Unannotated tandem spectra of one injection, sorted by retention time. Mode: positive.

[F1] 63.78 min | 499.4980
large (over 25%): [107.127, 191.182, 273.329, 297.261, 345.094, 407.283, 427.276, 440.425, 463.358, 465.359, 481.565]
medium (5 to 25%): [259.269, 443.229]

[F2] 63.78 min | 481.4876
large (over 25%): [426.448, 427.424, 481.489]
medium (5 to 25%): [406.412, 407.417]
small (up to 5%): [389.349, 408.330, 409.391, 425.483]

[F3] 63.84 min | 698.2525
large (over 25%): [149.045, 221.084, 225.042, 239.094, 281.051, 295.103, 299.061]
medium (5 to 25%): [167.055, 313.113, 355.069, 369.121]
small (up to 5%): [207.032, 209.011, 227.021, 285.009, 359.028]

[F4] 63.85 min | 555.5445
large (over 25%): [403.284, 457.473, 495.309, 499.348, 537.469, 539.507]
medium (5 to 25%): [215.201, 235.285, 237.098, 264.937, 297.242, 311.168, 335.057, 366.269, 386.289, 395.173, 407.403, 425.334, 451.287, 471.655, 473.865, 481.382, 510.437, 519.716, 523.241, 525.224]

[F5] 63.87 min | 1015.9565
large (over 25%): [389.318, 429.377, 629.642, 630.700, 631.612, 635.556, 707.641, 708.607, 733.576, 874.605, 997.195, 997.971, 998.800]
medium (5 to 25%): [342.287, 402.302, 417.412, 428.266, 519.714, 558.557, 636.585, 705.618, 734.523, 759.050, 822.881, 880.904, 913.848, 916.483, 940.558, 952.707, 955.348, 956.761, 957.865, 971.121, 979.589, 980.654, 999.704]

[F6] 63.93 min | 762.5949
large (over 25%): [183.996]
medium (5 to 25%): [185.046]
small (up to 5%): [186.148, 621.431, 744.703]

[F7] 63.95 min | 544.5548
large (over 25%): [124.162, 210.053, 278.214, 282.263, 391.341, 393.368, 418.447, 488.399, 508.314, 517.154, 527.577, 529.035, 536.536]
medium (5 to 25%): [150.998, 185.175, 421.178]

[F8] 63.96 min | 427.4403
large (over 25%): [112.047, 139.142, 201.094, 214.158, 257.195, 265.073, 273.249, 281.339, 286.212, 295.279, 309.351, 310.340, 315.388, 321.117, 351.361, 357.360, 395.105, 407.500, 409.425]
medium (5 to 25%): [103.108, 153.190, 174.091, 176.996, 202.091, 206.214, 209.150, 213.144, 229.087, 271.163, 328.373, 333.402, 353.223, 356.134, 367.344, 381.300, 408.499]

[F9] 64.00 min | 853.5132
large (over 25%): [146.982, 184.073, 425.399, 426.404, 670.634, 712.640, 794.617]
medium (5 to 25%): [131.014, 137.822, 167.118, 168.917, 204.864, 267.823, 289.736, 403.898, 477.937, 529.022, 598.954, 838.490]

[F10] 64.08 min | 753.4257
large (over 25%): [361.351, 379.334, 736.324]
medium (5 to 25%): [339.993]
small (up to 5%): [734.925]

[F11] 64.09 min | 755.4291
large (over 25%): [363.380, 379.363, 380.456, 381.457, 697.573, 737.829, 738.525]
medium (5 to 25%): [181.130, 340.022, 340.971, 342.043, 362.407, 573.644, 614.665, 695.753]
small (up to 5%): [139.012, 167.202, 193.096, 264.229, 265.178, 322.253, 393.277, 445.191, 471.312, 482.495, 572.508, 575.625, 657.526, 658.394, 696.495, 699.490, 712.055]

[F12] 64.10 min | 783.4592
large (over 25%): [724.620]
medium (5 to 25%): [184.038, 600.502, 603.621, 621.782, 740.673, 765.044]
small (up to 5%): [391.355, 602.954, 723.480, 726.037, 739.980, 765.897, 766.703]

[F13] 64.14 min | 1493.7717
large (over 25%): [871.454, 897.535]
medium (5 to 25%): [597.469, 623.523]
small (up to 5%): [647.742, 853.528, 869.586, 873.554, 878.520, 895.622, 896.368, 919.659, 920.362, 921.505, 1475.965]

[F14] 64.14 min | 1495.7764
large (over 25%): [274.969]
medium (5 to 25%): [95.085, 184.073, 256.958, 275.971, 311.258, 337.271, 597.486, 598.490, 623.504, 624.502]
small (up to 5%): [91.054, 93.070, 103.940, 105.070, 109.100, 119.086, 121.100, 135.118, 149.133, 176.992, 203.177, 227.081, 312.259, 445.968, 539.194, 868.684, 896.187, 934.826, 1023.041, 1033.024, 1188.908, 1192.885, 1298.479, 1467.078, 1483.261]

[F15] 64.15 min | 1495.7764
large (over 25%): [624.515, 871.454, 872.448, 873.465, 897.471, 898.478]
medium (5 to 25%): [597.502, 598.510, 623.635, 896.627, 899.478]
small (up to 5%): [311.320, 337.257, 599.537, 622.931, 625.507, 847.561, 853.457, 854.620, 870.599, 874.475, 879.494, 880.476, 895.575, 922.505, 924.549, 945.483, 946.571, 1478.089]

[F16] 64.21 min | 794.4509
large (over 25%): [264.290, 614.738, 632.643]
medium (5 to 25%): [616.603, 633.264]
small (up to 5%): [247.285, 265.157, 368.403, 617.445, 751.565, 777.107]

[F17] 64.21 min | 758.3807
large (over 25%): [184.073, 758.386]
medium (5 to 25%): [165.809, 185.076, 225.171, 260.009, 365.966, 428.932, 432.074, 644.187, 680.601, 753.412]

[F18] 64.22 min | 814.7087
large (over 25%): [164.008, 184.073, 673.515]
medium (5 to 25%): [120.966, 207.998, 651.534, 771.494]
small (up to 5%): [95.085, 124.999, 185.076, 209.001, 487.221, 607.554, 634.656]

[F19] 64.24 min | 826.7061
large (over 25%): [645.029, 646.738, 664.771, 673.573, 767.636, 784.772, 808.781, 810.022]
medium (5 to 25%): [265.222, 348.350, 448.440, 527.645, 542.274, 573.516, 628.939, 634.807, 645.688, 663.542, 729.643, 740.688, 752.837, 754.708, 812.097, 818.223]
small (up to 5%): [461.195, 531.535, 730.865, 771.510, 796.655]

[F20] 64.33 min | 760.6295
large (over 25%): [184.073]
medium (5 to 25%): [185.077, 369.336, 370.340]
small (up to 5%): [125.000, 392.292, 393.296]

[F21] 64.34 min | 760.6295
large (over 25%): [184.049, 392.356, 393.337, 493.436, 689.649]
medium (5 to 25%): [185.019, 295.361, 367.182, 368.056, 370.737, 381.332, 405.207, 407.462, 417.383, 467.377, 573.607, 638.719, 645.899, 660.640, 671.689, 673.765, 679.525, 690.369, 705.536, 707.869, 718.542, 743.753, 744.858, 746.046]
small (up to 5%): [369.825, 382.168, 494.357, 507.922, 537.464, 566.495, 725.952]

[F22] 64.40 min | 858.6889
large (over 25%): [183.984, 651.621, 673.558, 771.502]
medium (5 to 25%): [208.029, 760.680, 815.707, 858.685]
small (up to 5%): [402.282, 480.057, 500.344, 574.295, 594.554, 674.323, 691.640, 717.478, 799.649, 840.456]

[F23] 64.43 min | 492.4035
large (over 25%): [228.147, 270.286, 334.244, 437.159, 447.424, 474.478]
medium (5 to 25%): [136.043, 163.052, 235.982, 266.153, 355.195, 438.479, 449.384, 475.675]

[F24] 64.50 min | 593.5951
large (over 25%): [309.231, 593.594]
medium (5 to 25%): [310.290, 327.365, 575.531]
small (up to 5%): [123.030, 133.052, 141.087, 207.258, 213.132, 214.017, 217.762, 240.089, 243.108, 253.208, 267.334, 312.246, 329.099, 337.255, 339.839, 341.223, 437.440, 453.283, 497.411, 505.191, 508.454, 521.583, 522.543, 529.764, 535.439, 537.406, 539.617, 549.530, 551.366, 565.200, 576.768]

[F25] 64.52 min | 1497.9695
large (over 25%): [601.578, 622.528, 623.503, 625.460, 649.809, 847.393, 848.557, 849.526, 850.550, 871.509, 872.570, 873.460, 874.476, 875.529, 876.521, 895.413, 896.489, 897.491, 898.527, 899.479, 900.556, 921.469, 922.521, 923.551, 924.564]
medium (5 to 25%): [597.562, 598.664, 599.528, 600.558, 602.513, 624.604, 648.615, 851.517, 877.613, 925.622, 1480.072]

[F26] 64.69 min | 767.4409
large (over 25%): [483.254, 587.732, 626.487, 647.618, 669.700, 724.693, 749.801]
medium (5 to 25%): [185.068, 264.307, 265.165, 289.278, 311.299, 335.330, 378.385, 422.449, 441.265, 479.568, 509.387, 524.520, 548.608, 561.500, 568.772, 604.601, 605.725, 625.560, 627.690, 685.822, 704.794, 707.626, 708.404, 709.369, 739.793, 744.415, 749.150, 750.780]
small (up to 5%): [480.589]

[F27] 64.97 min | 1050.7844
large (over 25%): [1050.796]
medium (5 to 25%): [400.267, 446.250, 526.386, 746.557, 764.601, 1032.895]
small (up to 5%): [269.321, 283.166, 382.291, 398.114, 410.473, 416.320, 424.361, 428.299, 429.286, 474.384, 544.553, 666.298, 673.899, 690.378, 725.763, 766.389, 812.405, 836.935, 890.855, 895.415, 957.195, 977.114, 990.836, 991.875, 1005.745, 1007.159, 1015.813, 1024.167, 1031.674]

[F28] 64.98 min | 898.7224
large (over 25%): [184.023, 624.606, 839.681, 843.473]
medium (5 to 25%): [274.977, 422.460, 602.669, 621.303, 625.505, 634.686, 642.440, 644.144, 714.829, 724.528, 766.946, 767.889, 798.782, 821.863, 838.189, 838.849, 852.376, 879.961, 880.816]
small (up to 5%): [324.059, 463.272, 522.345, 575.948, 615.347, 616.679, 691.610, 744.836, 757.710, 809.760, 811.355, 817.547, 883.976]

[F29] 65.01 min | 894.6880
large (over 25%): [835.675]
medium (5 to 25%): [711.655, 836.765]

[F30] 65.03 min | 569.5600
large (over 25%): [187.172, 233.158, 278.166, 299.261, 333.236, 356.414, 437.262, 489.273, 499.925, 508.482, 523.590, 527.561, 531.097, 551.814, 552.689]
medium (5 to 25%): [326.250, 331.309, 345.271, 373.082, 424.478, 427.518, 428.259, 440.141, 495.468, 497.332, 509.575]

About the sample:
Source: Mus musculus
Instrument: LTQ Orbitrap Velos
Strain: C57BL/6J
Method: LC-MS/MS lipidomics, positive mode, C18 150 mm
Material: brain cortex
Treatment: wild-type West Nile virus
Time: 1 days
Extract: MPLEx chloroform/methanol, lipid phase
Project: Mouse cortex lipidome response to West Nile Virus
